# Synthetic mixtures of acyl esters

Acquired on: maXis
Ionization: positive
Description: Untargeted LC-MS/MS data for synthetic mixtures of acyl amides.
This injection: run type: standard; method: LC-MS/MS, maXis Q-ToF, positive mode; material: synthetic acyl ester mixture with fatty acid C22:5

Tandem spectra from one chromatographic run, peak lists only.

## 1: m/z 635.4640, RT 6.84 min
m/z (Th), abundance
150.0955, 0.04
159.1126, 0.04
191.1401, 0.05
215.1806, 0.04
219.2124, 0.04
310.3077, 0.04
323.2708, 0.05
327.1950, 0.07
367.2256, 0.53
368.2263, 0.16
633.3645, 0.04
633.4603, 0.20
635.4650, 1.00

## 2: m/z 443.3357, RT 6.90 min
m/z (Th), abundance
165.0533, 0.03
195.0953, 0.05
201.1617, 0.05
221.1161, 0.04
381.4052, 0.04
443.3339, 1.00

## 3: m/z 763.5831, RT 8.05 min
m/z (Th), abundance
593.4520, 0.14
594.4557, 0.09
607.4722, 0.11
608.4747, 0.07
609.4727, 0.01
761.6166, 0.03
763.5840, 1.00

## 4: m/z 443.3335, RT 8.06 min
m/z (Th), abundance
441.3250, 0.04
443.3325, 1.00

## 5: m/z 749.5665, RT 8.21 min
m/z (Th), abundance
419.3091, 0.05
537.3843, 0.07
551.4038, 0.07
565.4260, 0.09
749.5710, 1.00

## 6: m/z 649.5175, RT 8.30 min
m/z (Th), abundance
353.2505, 0.02
646.5428, 0.02
647.4387, 0.02
649.5162, 1.00

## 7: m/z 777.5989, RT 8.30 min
m/z (Th), abundance
447.3438, 0.01
593.3943, 0.02
593.4524, 0.15
594.4512, 0.04
607.4721, 0.11
608.4687, 0.06
635.4933, 0.04
775.5870, 0.02
777.6019, 1.00

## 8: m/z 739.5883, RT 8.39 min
m/z (Th), abundance
401.2390, 0.05
736.5577, 0.08
737.4872, 0.04
737.5703, 0.09
739.5851, 1.00

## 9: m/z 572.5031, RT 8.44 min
m/z (Th), abundance
570.4439, 0.12
572.4976, 1.00

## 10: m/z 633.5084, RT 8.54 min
m/z (Th), abundance
225.1096, 0.22
531.4406, 0.15
532.4408, 0.09
559.4321, 0.90
560.4377, 0.38
561.4477, 0.07
633.5074, 1.00

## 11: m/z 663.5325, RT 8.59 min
m/z (Th), abundance
661.5767, 0.13
663.5367, 1.00

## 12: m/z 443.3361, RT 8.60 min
m/z (Th), abundance
209.0798, 0.05
443.3361, 1.00

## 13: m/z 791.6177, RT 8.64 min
m/z (Th), abundance
593.4542, 0.12
594.4662, 0.05
607.4810, 0.11
608.4669, 0.05
789.6071, 0.11
791.6155, 1.00

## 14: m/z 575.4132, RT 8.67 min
m/z (Th), abundance
225.9411, 0.05
573.4902, 0.17
575.4138, 1.00

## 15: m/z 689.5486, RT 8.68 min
m/z (Th), abundance
353.2440, 0.09
359.2919, 0.12
689.5499, 1.00

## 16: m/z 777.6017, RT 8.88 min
m/z (Th), abundance
439.2900, 0.07
447.3414, 0.09
607.4770, 0.04
621.4802, 0.06
777.5990, 1.00

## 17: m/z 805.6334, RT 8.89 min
m/z (Th), abundance
475.3742, 0.07
476.3797, 0.04
593.4548, 0.05
594.4551, 0.04
607.4647, 0.07
608.4676, 0.03
635.4970, 0.08
636.5107, 0.04
803.5713, 0.03
805.6343, 1.00

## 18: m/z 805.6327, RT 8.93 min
m/z (Th), abundance
455.3120, 0.02
475.3765, 0.02
476.3777, 0.01
593.4559, 0.16
594.4603, 0.07
595.4601, 0.01
607.4697, 0.13
608.4739, 0.06
609.4758, 0.02
635.5026, 0.01
802.8793, 0.01
803.2272, 0.01
805.6337, 1.00

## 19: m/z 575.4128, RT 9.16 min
m/z (Th), abundance
193.0851, 0.06
195.0963, 0.06
240.2366, 0.06
573.3073, 0.04
575.4139, 1.00

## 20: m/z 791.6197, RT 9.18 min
m/z (Th), abundance
461.3558, 0.11
462.3605, 0.04
537.3880, 0.08
607.4507, 0.04
791.6196, 1.00

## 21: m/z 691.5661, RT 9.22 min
m/z (Th), abundance
353.2425, 0.14
354.2508, 0.03
361.3091, 0.10
691.5663, 1.00

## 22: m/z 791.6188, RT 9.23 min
m/z (Th), abundance
353.2447, 0.04
461.3602, 0.07
621.4764, 0.08
622.5051, 0.04
791.6180, 1.00

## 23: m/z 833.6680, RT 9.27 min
m/z (Th), abundance
832.6821, 0.02
833.6651, 1.00

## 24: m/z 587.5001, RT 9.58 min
m/z (Th), abundance
305.2466, 0.05
587.5026, 1.00

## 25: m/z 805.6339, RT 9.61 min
m/z (Th), abundance
475.3875, 0.06
537.3852, 0.05
551.4058, 0.07
552.4146, 0.03
621.4824, 0.04
803.6379, 0.03
805.6340, 1.00

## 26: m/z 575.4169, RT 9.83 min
m/z (Th), abundance
277.1826, 0.06
573.3578, 0.05
573.3943, 0.05
575.4155, 1.00

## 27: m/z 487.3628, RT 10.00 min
m/z (Th), abundance
487.3005, 0.05
487.3625, 1.00

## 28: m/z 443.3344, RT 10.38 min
m/z (Th), abundance
261.1313, 0.04
443.3372, 1.00

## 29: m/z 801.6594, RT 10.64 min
m/z (Th), abundance
800.6076, 0.05
801.6586, 1.00

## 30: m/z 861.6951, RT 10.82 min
m/z (Th), abundance
181.0852, 0.03
593.4593, 0.16
607.4733, 0.12
608.4730, 0.10
660.9560, 0.02
861.6931, 1.00

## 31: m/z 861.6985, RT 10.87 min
m/z (Th), abundance
593.4540, 0.11
594.4547, 0.04
607.4712, 0.12
608.4718, 0.07
861.6958, 1.00

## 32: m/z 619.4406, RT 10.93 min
m/z (Th), abundance
282.2777, 0.07
286.2733, 0.11
287.2816, 0.05
619.4415, 1.00

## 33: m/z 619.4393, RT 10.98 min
m/z (Th), abundance
286.2727, 0.05
540.0083, 0.07
619.4382, 1.00

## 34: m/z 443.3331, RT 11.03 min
m/z (Th), abundance
193.0847, 0.04
235.1306, 0.03
269.1341, 0.03
441.2500, 0.03
443.3336, 1.00

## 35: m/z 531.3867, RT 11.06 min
m/z (Th), abundance
158.9628, 0.06
181.0833, 0.07
191.0273, 0.06
197.0756, 0.07
211.0941, 0.05
252.8748, 0.05
531.3849, 1.00
